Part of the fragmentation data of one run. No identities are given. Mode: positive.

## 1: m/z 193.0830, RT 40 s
86.9549 24
119.0018 19
122.0602 25
130.0612 10
134.9424 25
149.0231 33
150.0925 100
152.9533 19
174.0934 29
181.0732 24
186.9237 13
188.9254 22
193.0810 93

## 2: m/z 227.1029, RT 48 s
117.9779 10
119.0010 8
127.9560 10
132.0798 10
136.0375 8
139.0542 11
145.0119 8
145.9293 15
151.1150 8
153.9546 9
156.9755 8
163.9451 10
174.9896 9
181.9508 18
184.9701 12
204.9732 11
207.0527 10
227.1037 100

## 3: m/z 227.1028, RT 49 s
83.0847 9
114.9713 10
119.9504 7
121.0721 9
127.0513 14
127.9712 10
140.9902 9
152.0673 13
174.9833 35
175.9820 9
177.0152 11
184.9693 31
185.9750 16
203.9452 7
205.0894 8
207.0592 10
217.9826 13
227.1040 100

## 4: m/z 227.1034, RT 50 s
105.9564 10
112.9761 13
114.9653 12
117.9802 9
129.0499 8
163.0285 12
165.0167 8
181.0360 38
181.9416 17
183.0774 22
184.9787 9
189.0406 12
190.9427 11
202.9670 8
203.9283 10
209.1150 11
221.0390 14
227.1031 100

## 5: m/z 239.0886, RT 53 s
89.0610 7
111.0560 12
168.9247 7
180.0692 9
181.0546 11
212.0756 9
215.9181 10
239.0882 100

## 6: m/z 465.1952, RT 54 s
227.2003 2
250.1084 1
251.8104 1
273.1471 1
301.0803 1
349.1833 5
363.1556 1
363.2587 1
376.7742 1
390.1874 1
407.1892 16
407.8155 1
408.1874 2
409.1771 1
415.2455 1
417.3772 1
424.3224 2
465.1933 100

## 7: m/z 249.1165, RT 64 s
106.9891 11
113.9639 9
116.9625 16
117.0899 10
119.0339 6
137.9561 11
143.9998 12
162.0911 10
177.1200 11
179.0044 9
181.0409 10
183.0746 11
203.9390 24
205.9413 11
207.0464 8
208.0919 8
238.0406 11
249.1165 100

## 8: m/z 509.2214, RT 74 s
85.1019 2
89.0608 2
104.0490 2
240.0859 2
277.3208 2
306.9003 2
332.7758 2
373.8188 3
376.8791 2
376.9345 2
393.2057 8
439.7935 3
444.8215 2
451.2132 21
452.2195 5
453.2101 5
466.2943 2
509.2199 100

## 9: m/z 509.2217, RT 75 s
134.0920 1
157.0739 1
172.9063 1
178.0802 1
227.1997 2
264.9227 1
273.0405 1
280.8219 1
335.8599 1
393.2125 6
417.0706 1
418.8069 1
435.7957 1
449.4536 1
451.2163 25
452.2221 7
507.2960 1
509.2201 100

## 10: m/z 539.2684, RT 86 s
189.0104 4
235.0318 3
274.9387 2
317.8085 3
341.2435 3
343.2086 3
376.2154 3
402.4294 3
411.4603 3
413.7507 3
420.7000 3
440.2765 3
474.7927 3
481.2116 3
481.2578 14
497.3200 2
536.2167 2
539.2638 100

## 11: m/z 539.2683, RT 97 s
202.0472 1
205.1340 2
244.0087 2
256.8962 1
265.9144 2
306.9421 1
338.9131 2
378.0789 2
439.2757 2
465.9950 1
472.7842 2
477.1817 2
481.2607 17
482.2664 4
483.2701 4
483.4033 1
535.6769 1
539.2671 100

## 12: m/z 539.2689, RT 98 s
128.0673 2
135.0919 2
146.1155 2
178.0067 2
287.1488 2
288.9013 2
304.9535 2
321.0424 2
345.1265 2
358.0814 2
371.0801 2
403.8226 2
475.1413 2
479.9621 2
481.2615 25
482.2733 8
483.2650 3
539.2661 100

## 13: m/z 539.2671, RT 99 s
88.0396 1
104.0243 2
156.1332 2
232.9277 1
309.3445 2
313.7912 2
339.0921 2
365.8729 2
435.9828 1
460.0027 2
464.2687 1
481.2615 21
481.9286 2
482.2596 3
485.9308 2
491.0746 1
536.4398 2
539.2665 100

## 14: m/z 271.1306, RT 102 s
135.0472 24
182.0414 18
190.1176 20
190.9861 18
205.1383 18
212.8556 18
219.9550 7
226.9740 11
227.1210 6
227.2184 7
234.0677 7
242.9170 8
251.0765 33
264.9801 10
265.0612 11
266.9061 12
271.1297 100

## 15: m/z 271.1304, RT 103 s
86.9566 8
90.0601 7
121.1029 6
124.9718 7
132.9580 10
133.0882 9
161.0116 9
161.0614 15
163.0320 9
168.9979 9
207.0535 19
210.9095 7
212.2548 9
227.0396 6
228.1130 8
251.0781 14
269.2573 10
271.1285 100

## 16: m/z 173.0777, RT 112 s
83.9784 13
84.9597 100
89.0501 5
102.9676 12
104.0101 12
110.9604 10
120.9802 14
148.9775 7
150.0742 14
173.0746 11

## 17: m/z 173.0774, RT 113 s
84.9591 100
86.9657 17
102.9702 18
113.0983 16
127.1155 12
132.0042 26
133.9850 24
138.9880 6
144.0015 23
149.9609 14
150.0182 13
166.9884 17
173.0777 41

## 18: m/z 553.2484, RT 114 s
184.0172 2
227.0725 2
314.8803 3
319.1065 2
381.8779 2
420.7592 2
426.2212 2
432.8673 2
463.5039 2
495.2387 22
496.2392 4
507.4754 3
509.7590 2
509.9932 2
519.0742 2
541.7753 2
551.3289 2
553.2485 100

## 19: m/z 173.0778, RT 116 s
84.9589 100
102.9708 35
118.9092 11
125.9831 10
131.9530 12
142.9862 13
143.9905 10
156.9695 11
162.0049 19
170.9640 8

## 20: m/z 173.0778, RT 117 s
84.9595 100
96.9974 16
102.9678 14
106.1357 17
118.9410 13
122.0284 15
125.9640 11
126.9924 11
143.9925 34
147.0733 13
150.0121 21
153.0046 19
162.0023 27
173.0759 86

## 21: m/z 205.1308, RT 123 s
87.0400 3
96.9942 4
100.9669 4
114.9704 10
120.9814 5
128.9468 6
144.9866 6
163.0382 5
163.9400 7
178.1193 14
181.0115 3
181.9471 3
186.9588 5
196.1315 9
205.1328 100

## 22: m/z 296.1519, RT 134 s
85.1010 22
107.0060 15
116.9480 27
139.1525 31
154.0744 19
166.9453 17
167.1187 17
191.0399 25
203.0591 19
207.0778 15
226.9520 28
235.0514 17
251.9809 21
261.2117 21
275.9156 23
276.8952 17
291.0781 32
296.1507 100

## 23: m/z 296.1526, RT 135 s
89.0580 50
123.1128 14
133.0877 24
166.0158 15
169.9293 16
183.0394 12
194.9854 15
211.0209 22
231.0084 15
233.0702 11
234.9324 11
246.0195 15
257.2469 14
263.9143 17
266.9697 12
277.1640 10
294.1499 30
296.1545 100

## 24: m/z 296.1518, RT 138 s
83.0861 6
89.0595 10
90.0648 9
91.0601 9
119.0836 7
133.0836 23
183.0356 7
189.0468 9
193.0407 10
212.1815 6
216.9673 9
227.1060 7
235.0741 6
255.0659 9
283.1797 10
292.6936 7
294.1441 21
296.1531 100

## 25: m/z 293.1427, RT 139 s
89.0602 12
105.0442 5
112.9905 5
126.0471 8
133.9714 6
139.0490 10
150.1131 6
163.0276 15
164.0285 6
171.0296 5
181.0376 18
196.0923 7
205.0921 6
207.0552 21
233.0668 13
251.0832 16
277.0960 9
293.1416 100

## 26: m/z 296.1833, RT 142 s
80.0561 16
87.0448 13
89.0603 93
90.0608 7
102.0680 30
107.0726 4
111.0736 7
120.0777 6
124.0815 31
133.0842 100
155.0993 16
156.1023 5
159.1011 5
167.0904 5
167.1156 5
177.1110 18
221.1388 7
283.0701 5

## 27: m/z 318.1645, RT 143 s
80.0540 4
89.0589 7
102.0699 1
124.0806 2
129.0522 1
133.0833 3
144.0776 1
146.0927 2
154.0538 1
155.0986 2
175.1007 1
180.0964 1
214.0222 1
283.1737 1
290.0717 1
316.1602 4
316.6582 1
318.1646 100

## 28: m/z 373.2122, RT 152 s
80.0550 6
87.0402 6
89.0596 100
90.0635 8
110.9766 6
133.0845 34
144.0754 26
165.0209 7
166.0937 8
177.1123 40
181.0331 7
210.1169 9
221.1339 10
232.9753 7
262.9327 6
291.0449 6
340.1148 7
371.1738 7

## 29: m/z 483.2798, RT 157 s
87.0428 17
89.0598 100
103.0400 7
124.0765 4
131.0726 7
133.0853 75
144.0768 41
166.0892 31
175.0935 5
177.1115 33
188.1016 22
201.1120 6
210.1172 9
221.1373 7
283.1722 9
480.2509 8
480.7577 5
481.2584 13

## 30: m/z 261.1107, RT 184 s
115.0545 62
127.1160 38
141.0690 76
143.0838 96
146.9985 84
155.1451 60
183.1122 64
206.1760 50
215.0259 42
230.1029 60
242.2068 100
243.0304 84
250.1317 80
259.2706 36

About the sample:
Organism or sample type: Homo sapiens
MS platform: maXis
Material: feces (swab extract)
Extract: 90% ethanol
Study: AMG 500 09202016
